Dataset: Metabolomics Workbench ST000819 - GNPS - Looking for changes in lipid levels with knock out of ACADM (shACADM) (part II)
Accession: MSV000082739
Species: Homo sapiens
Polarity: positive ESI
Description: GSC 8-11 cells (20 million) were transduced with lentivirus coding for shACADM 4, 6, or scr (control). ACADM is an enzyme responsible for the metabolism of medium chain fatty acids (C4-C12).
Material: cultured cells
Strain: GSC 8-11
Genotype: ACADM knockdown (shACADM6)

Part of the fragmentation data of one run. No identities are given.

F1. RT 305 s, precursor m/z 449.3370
59.0637  57.6
403.3884  2.6
431.3918  5.6
449.3359  100.0

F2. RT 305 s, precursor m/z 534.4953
59.0628  23.5
59.0725  4.9
87.0646  3.0
88.1121  100.0
144.1116  7.7
149.0214  5.9
264.2681  13.1
397.0446  25.7
439.1253  15.2
447.3835  63.7
450.3174  6.8
499.2216  10.8
517.4371  7.3

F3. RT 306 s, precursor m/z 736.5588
184.0728  17.1
678.5037  100.0
736.5566  21.9

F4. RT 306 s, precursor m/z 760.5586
184.0724  17.2
700.4854  13.9
702.5040  100.0
760.5643  49.8

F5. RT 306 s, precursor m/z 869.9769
168.0801  2.0
184.0632  4.1
184.0690  10.2
204.0855  39.1
204.1056  6.5
264.2612  4.9
264.2714  18.4
366.1339  58.7
490.4949  6.7
512.1860  30.7
512.2057  39.5
520.4999  29.2
549.4910  7.1
682.5554  15.7
700.4936  45.9
701.4972  12.0
844.6104  39.4
860.9657  22.1
862.6517  26.6
869.9755  100.0

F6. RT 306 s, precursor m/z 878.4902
168.0675  4.0
204.0821  6.0
366.1365  17.2
502.4972  4.3
512.1934  19.0
520.5034  7.7
538.5266  3.7
599.5002  16.5
600.5066  24.6
601.5057  100.0
627.5343  5.1
678.4969  3.4
700.4839  5.5
818.5071  5.0
820.5179  3.5
820.5476  13.2
820.5832  5.0
844.6116  8.0
861.5387  15.6
861.5695  3.4
862.6282  6.7
869.9738  21.1
878.4818  10.8

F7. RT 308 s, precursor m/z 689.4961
184.0724  23.3
495.4367  4.7
517.4202  8.9
641.4150  15.5
678.5046  100.0
679.5063  5.0
689.5010  31.9

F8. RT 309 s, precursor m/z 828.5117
184.0720  4.3
549.4861  4.7
550.4918  5.8
551.4928  17.0
577.5176  100.0
770.5301  3.2
811.4904  15.2

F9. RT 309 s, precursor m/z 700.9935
86.0986  3.6
146.9798  26.6
184.0736  7.3
450.2902  3.5
495.4390  31.1
496.4415  12.1
517.4221  56.9
518.4191  14.0
641.4117  100.0
642.4150  38.4
678.5081  8.4
700.9971  55.8

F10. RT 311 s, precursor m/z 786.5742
184.0726  14.0
701.4934  6.0
728.5209  100.0
786.5729  46.8

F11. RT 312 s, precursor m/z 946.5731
603.5347  100.0
929.5537  65.8
946.5702  18.0

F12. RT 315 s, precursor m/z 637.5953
59.0634  6.8
184.0758  2.0
210.1839  1.4
227.2032  1.1
297.2441  0.8
495.4279  1.0
495.4378  1.6
496.4415  19.5
522.4637  4.7
530.4824  1.1
547.5183  23.3
579.5568  0.9
637.6010  100.0

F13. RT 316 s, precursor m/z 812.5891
184.0723  11.3
754.5334  100.0
812.5909  30.6

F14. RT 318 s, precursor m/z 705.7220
125.0003  3.5
184.0728  98.4
185.0762  33.5
331.3364  4.1
340.3578  86.8
349.3464  11.0
366.3729  100.0
703.2635  5.0

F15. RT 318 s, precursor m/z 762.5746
184.0731  16.1
704.5204  100.0
762.5742  26.7

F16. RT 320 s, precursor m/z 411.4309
59.0666  4.4
81.0711  1.7
88.1179  6.9
150.0255  3.9
155.0702  1.6
327.2863  6.7
327.3027  2.3
349.3468  3.6
366.3703  17.0
393.2608  3.8
394.2943  3.8
394.3588  3.8
411.4298  100.0

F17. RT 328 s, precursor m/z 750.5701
184.0728  15.2
567.4383  3.4
691.4319  3.7
692.5203  100.0
750.5624  30.2

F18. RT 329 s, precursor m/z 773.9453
138.0540  12.7
168.0615  7.5
184.0735  21.1
186.0730  7.5
204.0848  45.6
256.0824  6.3
264.2618  7.4
264.2694  21.6
274.0909  90.0
292.1016  90.1
366.1359  100.0
391.2801  9.1
454.1466  28.3
528.1859  10.1
530.5235  6.7
530.5451  15.6
538.3759  12.7
548.5425  92.4
566.5499  11.1
619.3870  21.6
628.3929  42.5
657.2299  68.1
693.4513  13.0
710.5980  23.9
715.5267  10.3
715.5460  12.7
715.5739  4.4
716.5350  4.9
728.5119  13.3
728.6077  9.9
742.5021  6.0
754.5419  7.5
756.4952  4.5
764.9285  21.3
765.4696  4.6
773.9411  74.6

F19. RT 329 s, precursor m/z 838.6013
184.0731  10.4
649.5153  7.1
653.5402  8.8
780.5513  100.0
838.5940  45.0

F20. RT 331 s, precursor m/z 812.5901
184.0728  12.5
627.5240  5.0
754.5357  100.0
812.5844  50.1

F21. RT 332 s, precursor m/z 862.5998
184.0732  9.0
601.5206  4.3
602.5215  27.4
731.5389  5.7
804.5522  100.0
862.5964  38.7

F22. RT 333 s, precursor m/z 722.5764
184.0727  21.3
664.5250  100.0
722.5676  76.5

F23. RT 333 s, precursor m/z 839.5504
184.0733  9.9
623.5035  82.2
780.5539  7.0
781.5575  100.0
822.5258  17.0

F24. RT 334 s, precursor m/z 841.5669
625.5189  100.0
652.5377  3.1
783.5674  5.9
824.5429  21.6
841.5691  31.0

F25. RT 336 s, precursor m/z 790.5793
601.5184  100.0
732.5447  19.8
773.5309  11.8

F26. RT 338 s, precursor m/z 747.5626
184.0729  19.0
185.0791  0.8
309.2488  0.7
468.3046  1.0
478.3514  0.7
490.2363  0.9
490.2661  1.2
496.3392  14.4
531.4857  1.6
548.4767  1.5
564.5000  14.5
606.5580  1.0
689.5163  2.2
730.4598  1.4
730.4989  1.7
730.5278  0.7
730.5488  0.7
740.5564  1.4
747.5594  100.0

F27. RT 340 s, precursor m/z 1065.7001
204.0864  4.7
264.2675  4.9
366.1392  3.7
502.4927  2.2
520.5060  26.7
528.1912  3.1
538.5124  4.4
538.5370  2.6
675.4182  5.7
682.5536  7.9
700.5775  5.3
753.5232  3.3
756.5342  4.2
844.5929  1.9
844.6201  7.7
862.6106  7.3
862.6386  5.6
1047.6962  41.5
1065.6984  100.0

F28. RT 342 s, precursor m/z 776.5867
184.0731  20.6
718.5368  79.8
776.5777  100.0

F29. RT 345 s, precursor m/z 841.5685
339.2881  4.7
625.5176  100.0
783.5643  4.9
824.5380  19.9
841.5685  24.1

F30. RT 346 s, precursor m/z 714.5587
184.0724  19.5
542.4872  7.3
573.4881  100.0
666.4817  13.2
703.5754  49.3

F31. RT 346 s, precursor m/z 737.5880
86.1003  1.2
184.0731  18.0
185.0791  2.0
313.2740  1.8
478.3282  1.2
551.4908  2.7
552.5100  29.7
554.4836  1.5
574.4843  1.3
596.4758  2.9
597.4871  2.0
678.4745  1.1
679.5494  5.1
706.5439  1.8
720.5368  3.0
725.5386  3.0
737.5809  100.0

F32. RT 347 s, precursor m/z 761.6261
184.0722  24.1
703.5732  100.0
761.6227  20.6

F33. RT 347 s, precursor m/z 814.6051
184.0724  11.5
629.5384  9.7
673.5117  3.2
756.5518  100.0
814.6020  33.4

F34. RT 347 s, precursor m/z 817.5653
601.5183  100.0
628.5353  13.1
730.5352  13.3
800.5433  20.3
817.5692  23.6

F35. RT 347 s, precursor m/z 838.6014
184.0723  14.0
578.5200  15.3
653.5464  43.2
697.5179  7.5
706.5413  6.1
707.5384  23.1
780.5502  100.0

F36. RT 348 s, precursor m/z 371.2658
59.0673  1.1
79.0573  1.2
86.0965  1.2
88.1177  1.3
93.0668  1.4
97.1031  1.8
101.0621  1.3
102.0928  1.3
111.0436  3.4
118.9203  2.5
129.0562  6.2
162.9471  21.3
180.9588  1.1
184.0731  3.7
222.0203  6.8
239.1432  2.6
240.0321  1.4
252.1523  1.4
259.1835  1.8
264.2639  5.9
264.2765  4.1
266.1465  2.8
268.2596  1.3
353.2607  4.1
354.2503  1.7
354.3215  3.9
354.3700  16.9
362.2580  33.3
371.2634  100.0

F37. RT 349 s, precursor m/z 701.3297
184.0737  25.8
264.2614  9.6
521.5105  7.7
560.4695  100.0
678.5417  8.8
683.5438  5.0
683.5714  6.6

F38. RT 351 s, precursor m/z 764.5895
184.0727  14.6
579.5242  10.8
623.5016  22.9
706.5352  100.0

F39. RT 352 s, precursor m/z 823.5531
102.0565  3.3
184.0728  28.2
324.2887  3.8
496.3392  11.1
566.2855  8.0
607.5070  16.6
638.5375  4.0
640.5281  11.8
706.5358  100.0
707.5402  7.8
708.5424  11.4
806.5286  20.8

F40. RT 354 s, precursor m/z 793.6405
184.0714  15.9
370.3584  3.1
575.5057  3.8
576.5060  4.3
577.5135  29.1
604.5401  21.4
706.5361  100.0
734.5635  3.5
735.5610  14.2
740.5294  5.0
776.5396  16.0
